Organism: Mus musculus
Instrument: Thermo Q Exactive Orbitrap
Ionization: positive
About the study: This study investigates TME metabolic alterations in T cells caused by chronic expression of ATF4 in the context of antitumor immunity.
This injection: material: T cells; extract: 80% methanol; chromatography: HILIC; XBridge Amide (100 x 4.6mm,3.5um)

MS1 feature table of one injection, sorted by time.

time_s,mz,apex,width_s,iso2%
115,132.0967,3.7e5,36,-
115,132.0658,1.5e5,46,-
115,119.0832,4.8e4,77,-
115,246.0983,2.3e4,39,-
115,163.1227,2.3e4,31,-
115,80.0368,2.3e4,68,-
115,233.1029,2.1e4,14,-
115,202.1799,1.7e4,15,-
117,84.0807,5.1e5,19,-
117,118.1225,1.9e4,58,-
117,223.1550,1.9e4,24,-
118,138.1022,1.1e5,85,-
118,131.1292,1.0e5,95,-
118,178.1336,3.4e4,43,-
118,144.1492,2.8e4,80,-
118,230.8095,2.2e4,58,-
118,140.0702,2.1e4,22,-
118,212.1178,1.7e4,27,-
120,103.1229,5.6e4,84,-
120,170.1285,5.4e4,79,-
122,214.1335,2.8e4,79,-
122,219.1851,2.7e4,50,-
122,230.1490,2.2e4,19,-
122,241.1695,2.2e4,26,-
125,120.0927,2.2e4,51,-
125,156.1493,2.2e4,34,-
125,230.1283,2.2e4,19,-
127,104.1069,5.0e5,36,-
127,205.1696,2.0e5,31,-
127,191.1539,8.7e4,27,-
127,196.1634,5.1e4,36,-
127,114.1026,3.0e4,55,-
127,127.0976,2.0e4,74,-
127,258.1233,1.9e4,20,-
127,207.1236,1.7e4,31,-
128,60.0639,2.4e4,51,-
130,198.1598,2.4e4,44,-
130,194.1285,2.2e4,32,-
130,184.1329,2.0e4,21,-
132,196.1078,2.6e4,75,-
132,60.0558,2.3e4,24,-
132,176.1027,2.1e4,51,-
132,106.0862,1.8e4,10,-
132,81.0528,1.8e4,19,-
132,222.1231,1.7e4,26,-
134,229.1001,2.5e4,84,-
134,121.9693,2.2e4,17,-
135,194.0921,3.2e4,48,-
135,228.1126,3.2e4,45,-
135,252.1087,2.2e4,53,-
135,114.1276,2.2e4,50,-
135,144.9817,2.0e4,10,-
137,230.1491,2.6e4,17,-
137,200.1278,2.2e4,75,-
137,260.7604,1.8e4,31,-
137,154.8801,1.7e4,27,-
139,195.1601,4.4e5,44,-
140,342.1803,3.5e4,77,-
140,231.1367,2.5e4,15,-
140,175.1308,1.7e4,15,-
142,118.0819,8.9e4,38,-
142,83.0577,7.1e4,50,-
142,139.0974,2.2e4,36,-
142,79.0416,2.2e4,44,-
142,182.0315,2.0e4,41,-
142,230.1858,1.7e4,39,-
144,319.1660,5.8e4,10,-
144,156.1129,1.8e4,15,-
144,183.0912,1.7e4,14,-
146,190.0972,6.1e4,43,-
146,167.1005,3.3e4,44,-
146,338.1603,3.0e4,39,-
146,204.9671,2.4e4,27,-
146,206.0271,1.9e4,26,-
147,165.0507,2.9e5,71,13
147,132.0884,3.4e4,38,-
147,203.2227,2.9e4,19,-
147,140.0014,2.2e4,26,-
147,155.1542,2.0e4,32,-
147,147.1618,2.0e4,15,-
147,137.9482,1.8e4,21,-
149,181.0281,3.0e5,67,-
149,198.2086,1.5e5,7,-
149,241.0490,6.1e4,32,-
149,160.9012,2.6e4,17,-
149,213.2070,2.5e4,21,-
149,94.9296,2.0e4,24,-
149,135.1011,1.9e4,29,-
149,153.0898,1.9e4,32,-
151,132.0841,1.1e5,17,-
151,132.1201,7.4e4,34,-
151,132.1130,5.5e4,26,-
151,237.9784,3.5e4,56,-
151,118.0714,2.7e4,22,-
151,256.1750,2.6e4,44,-
151,184.1330,1.7e4,14,-
152,129.1386,7.5e4,24,-
152,233.0780,2.5e4,22,-
152,208.0746,2.0e4,10,-
152,189.1132,2.0e4,22,-
